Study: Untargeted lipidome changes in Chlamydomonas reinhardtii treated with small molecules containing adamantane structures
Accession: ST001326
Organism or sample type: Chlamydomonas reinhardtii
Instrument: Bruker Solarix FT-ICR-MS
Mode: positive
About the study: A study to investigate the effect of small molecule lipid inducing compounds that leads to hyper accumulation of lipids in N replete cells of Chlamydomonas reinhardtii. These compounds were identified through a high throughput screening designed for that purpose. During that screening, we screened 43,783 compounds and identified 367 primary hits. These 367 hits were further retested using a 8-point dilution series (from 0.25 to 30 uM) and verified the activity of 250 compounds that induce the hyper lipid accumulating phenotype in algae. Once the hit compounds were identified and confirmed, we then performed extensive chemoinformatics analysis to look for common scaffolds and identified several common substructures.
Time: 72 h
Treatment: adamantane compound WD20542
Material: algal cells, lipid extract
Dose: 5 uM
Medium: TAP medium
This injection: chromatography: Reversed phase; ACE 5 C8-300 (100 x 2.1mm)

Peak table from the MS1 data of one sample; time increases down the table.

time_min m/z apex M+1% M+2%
23.42 728.427 2.9e6 52 -
23.43 963.455 4.2e6 - -
23.43 377.266 3.7e6 50 -
23.45 963.376 2.9e6 63 -
23.45 991.548 2.3e6 64 -
23.45 812.470 2.1e6 - -
23.45 812.548 2.0e6 - -
23.45 1676.017 1.8e6 - -
23.46 963.555 7.5e6 64 27
23.46 1690.473 5.7e6 99 -
23.46 1574.967 3.3e6 101 -
23.46 385.270 2.9e6 55 -
23.46 813.598 1.9e6 - -
23.46 935.584 1.7e6 - -
23.47 756.508 3.7e6 - -
23.47 1607.885 2.9e6 - -
23.47 418.737 2.3e6 45 -
23.47 738.441 1.7e6 - -
23.47 573.478 1.7e6 - -
23.48 748.558 6.1e6 49 -
23.48 577.445 6.0e6 40 -
23.48 837.392 5.9e6 45 14
23.48 1600.846 5.4e6 - -
23.48 738.490 4.6e6 45 -
23.48 1674.008 3.5e6 94 -
23.48 427.276 3.5e6 46 -
23.48 1944.899 3.0e6 - -
23.48 963.511 2.7e6 - -
23.48 288.742 2.5e6 - -
23.48 964.459 2.5e6 48 -
23.48 845.406 1.8e6 100 -
23.48 1606.537 1.8e6 94 63
23.48 1673.882 1.8e6 96 -
23.49 1690.748 6.4e6 101 54
23.49 1523.052 4.4e6 92 48
23.49 903.451 3.6e6 64 -
23.49 812.595 3.6e6 - -
23.49 385.283 2.9e6 50 -
23.49 1645.877 2.7e6 - -
23.49 1576.972 1.7e6 - -
23.50 837.452 5.5e6 - -
23.50 1646.887 5.5e6 - -
23.50 578.513 5.4e6 21 -
23.50 922.688 4.2e6 65 -
23.50 427.265 3.4e6 44 -
23.50 948.564 3.1e6 60 -
23.50 1648.888 3.0e6 - -
23.50 385.277 2.6e6 46 -
23.50 923.598 1.8e6 - -
23.51 1639.839 4.3e6 103 -
23.51 1600.505 3.9e6 89 49
23.51 776.568 3.5e6 - -
23.51 377.271 3.1e6 54 -
23.52 1517.019 5.0e6 96 52
23.52 1516.922 4.0e6 88 -
23.52 948.469 1.9e6 77 -
23.53 1730.894 6.3e6 - -
23.53 764.458 6.1e6 - -
23.53 1730.762 5.1e6 75 -
23.53 1583.972 3.8e6 91 51
23.53 382.241 3.4e6 39 -
23.53 747.502 3.4e6 - -
23.53 856.480 3.0e6 - -
23.54 764.412 7.8e6 45 -
23.54 435.746 7.5e6 55 -
23.54 756.554 6.1e6 25 -
23.54 1936.496 5.6e6 - -
23.54 1646.752 4.3e6 - -
23.54 575.429 4.2e6 40 -
23.54 1601.805 3.5e6 - -
23.54 1620.996 2.7e6 - -
23.54 1485.956 1.7e6 - -
23.56 435.763 3.8e6 55 -
23.56 871.346 3.5e6 61 -
23.56 947.562 3.2e6 - -
23.56 776.584 3.2e6 - -
23.56 1630.959 2.8e6 - -
23.56 435.782 2.6e6 55 -
23.56 1645.473 1.8e6 - -
23.57 908.607 4.8e6 54 -
23.57 1646.479 3.8e6 - -
23.57 933.547 3.0e6 - -
23.57 747.476 2.0e6 - -
23.57 947.465 2.0e6 - -
23.57 812.564 1.8e6 - -
23.57 645.029 1.7e6 - -
23.57 427.319 1.7e6 - -
23.58 575.463 7.4e6 44 -
23.58 1729.409 3.6e6 126 93
23.58 1088.414 2.8e6 - -
23.58 1622.000 2.7e6 77 -
23.58 892.481 2.6e6 - -
23.58 922.594 2.6e6 - -
23.58 796.544 2.3e6 - -
23.58 908.446 1.9e6 - -
23.58 382.263 1.8e6 - -
23.59 1639.445 6.4e6 111 -
23.59 435.819 2.2e6 59 -
23.59 1251.806 1.7e6 96 -
23.60 1088.539 7.4e6 53 25
